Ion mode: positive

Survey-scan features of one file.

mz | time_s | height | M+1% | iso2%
504.470 | 887 | 4.2e1 | - | -
628.550 | 887 | 1.8e1 | - | -
480.458 | 888 | 6.7e1 | - | -
547.494 | 888 | 2.2e1 | - | -
603.583 | 888 | 1.7e1 | - | -
522.511 | 888 | 6.8e1 | - | -
626.617 | 889 | 1.5e1 | - | -
113.017 | 890 | 5.3e1 | - | -
636.616 | 890 | 3.6e1 | - | -
676.686 | 890 | 3.1e1 | - | -
577.529 | 890 | 2.7e1 | - | -
689.724 | 890 | 9.3e0 | - | -
143.961 | 890 | 7.8e1 | - | -
534.505 | 890 | 7.6e1 | - | -
543.505 | 890 | 1.2e1 | - | -
608.616 | 891 | 5.8e1 | - | -
478.432 | 891 | 3.3e1 | - | -
674.662 | 891 | 2.3e1 | - | -
677.668 | 891 | 1.9e1 | - | -
141.960 | 891 | 3.9e1 | - | -
142.997 | 891 | 2.5e1 | - | -
592.596 | 892 | 7.1e1 | - | -
526.538 | 892 | 5.5e1 | - | -
504.464 | 892 | 4.2e1 | - | -
282.310 | 892 | 1.5e1 | - | -
554.564 | 892 | 5.8e1 | - | -
544.475 | 892 | 3.4e1 | - | -
550.522 | 893 | 5.9e1 | - | -
100.013 | 893 | 2.7e1 | - | -
666.669 | 893 | 2.7e1 | - | -
594.595 | 893 | 6.8e1 | - | -
144.984 | 893 | 4.3e1 | - | -
646.637 | 893 | 4.3e1 | - | -
467.451 | 893 | 1.4e1 | - | -
112.521 | 894 | 7.1e1 | - | -
480.461 | 894 | 5.1e1 | - | -
522.512 | 894 | 8.6e1 | - | -
568.552 | 894 | 4.9e1 | - | -
644.628 | 894 | 4.2e1 | - | -
186.986 | 895 | 9.7e1 | - | -
